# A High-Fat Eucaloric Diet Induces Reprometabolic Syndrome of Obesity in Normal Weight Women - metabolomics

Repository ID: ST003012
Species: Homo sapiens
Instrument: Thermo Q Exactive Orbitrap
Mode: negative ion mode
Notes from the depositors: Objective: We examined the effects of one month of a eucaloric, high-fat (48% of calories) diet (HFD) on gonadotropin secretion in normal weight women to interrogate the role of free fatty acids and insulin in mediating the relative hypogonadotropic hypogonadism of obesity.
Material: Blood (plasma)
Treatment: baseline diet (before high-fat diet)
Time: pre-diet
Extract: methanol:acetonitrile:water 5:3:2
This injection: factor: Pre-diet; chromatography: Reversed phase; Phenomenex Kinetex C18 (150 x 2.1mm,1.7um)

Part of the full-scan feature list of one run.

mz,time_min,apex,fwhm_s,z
274.884,4.10,7.3e4,16,-
126.066,4.11,5.6e4,15,-
149.071,4.11,3.2e4,16,-
133.922,4.11,2.8e4,24,-
117.066,4.11,6.1e4,24,-
159.030,4.11,4.5e4,24,-
165.066,4.11,4.0e4,18,-
164.065,4.11,3.5e4,16,-
99.055,4.11,3.0e4,11,-
112.003,4.11,2.9e4,12,-
164.057,4.11,2.8e4,8,-
206.961,4.11,2.4e4,2,-
174.946,4.12,3.8e5,20,-
337.797,4.12,1.3e5,16,-
196.894,4.12,1.0e5,15,-
124.039,4.12,5.5e4,19,-
204.904,4.12,5.1e4,19,-
84.021,4.12,4.4e4,35,-
135.038,4.12,4.3e4,24,-
212.917,4.12,4.0e4,15,-
73.039,4.12,3.4e4,5,-
195.088,4.12,2.8e4,13,-
149.046,4.12,1.9e5,25,-
133.040,4.12,1.7e5,23,-
160.051,4.12,1.7e5,20,-
178.061,4.12,1.6e5,21,-
161.046,4.12,1.5e5,23,-
168.077,4.12,6.7e4,25,-
117.019,4.12,6.7e4,16,-
147.055,4.12,5.4e4,18,-
290.895,4.12,5.1e4,26,-
172.051,4.12,5.0e4,20,-
199.062,4.12,4.6e4,20,-
232.084,4.12,4.3e4,14,-
208.072,4.12,3.9e4,16,-
125.928,4.12,2.6e4,4,-
135.055,4.13,1.7e5,24,-
187.062,4.13,1.2e5,23,-
174.066,4.13,9.0e4,18,-
217.073,4.13,5.5e4,10,-
207.088,4.13,4.6e4,21,-
181.072,4.13,4.2e4,21,-
286.998,4.13,3.9e4,13,-
129.045,4.13,3.8e4,19,-
185.046,4.13,3.7e4,12,-
272.939,4.13,3.7e4,24,-
178.073,4.13,3.3e4,14,-
213.078,4.13,3.3e4,7,-
218.068,4.13,3.3e4,13,-
220.084,4.13,3.2e4,16,-
117.931,4.13,3.6e4,6,-
198.905,4.13,3.3e4,19,-
236.977,4.13,3.0e4,4,-
226.073,4.13,2.9e4,6,-
88.987,4.14,2.4e5,14,-
78.958,4.14,1.4e5,17,-
149.054,4.14,5.4e4,23,-
200.057,4.14,4.5e4,20,-
176.057,4.15,4.6e4,18,-
143.915,4.15,3.1e4,13,-
186.067,4.15,2.7e4,5,-
130.956,4.15,2.4e4,19,-
215.914,4.15,2.4e4,3,-
340.796,4.16,2.2e5,15,-
338.795,4.16,1.5e5,15,-
342.799,4.16,9.1e4,15,-
336.796,4.16,8.1e4,15,-
262.819,4.16,3.2e4,11,-
240.871,4.16,3.5e5,27,-
238.870,4.16,2.7e5,28,-
237.871,4.16,2.4e5,23,-
242.873,4.16,1.4e5,28,-
334.798,4.16,1.3e5,15,-
193.073,4.16,1.1e5,19,-
339.797,4.16,9.5e4,15,-
288.899,4.16,8.4e4,16,-
210.921,4.16,8.0e4,17,-
202.903,4.16,4.4e4,17,-
307.908,4.16,3.8e4,16,-
130.050,4.16,2.6e4,5,-
203.057,4.17,4.7e4,24,-
116.934,4.17,2.8e4,14,-
229.930,4.17,2.4e4,4,-
116.053,4.17,2.4e4,3,-
236.870,4.18,1.4e5,27,-
112.050,4.18,9.8e4,22,-
135.030,4.18,9.5e4,18,-
151.061,4.18,8.8e4,21,-
66.008,4.18,7.6e4,10,-
196.905,4.18,6.2e4,11,-
168.910,4.18,3.8e4,15,-
92.013,4.18,3.8e4,8,-
94.976,4.18,3.4e4,21,-
201.904,4.18,3.3e4,20,-
183.077,4.18,3.3e4,11,-
116.961,4.18,3.1e4,3,-
96.027,4.18,3.0e4,13,-
145.086,4.18,2.4e4,5,-
203.067,4.18,2.2e4,3,-
94.028,4.18,1.1e5,22,-
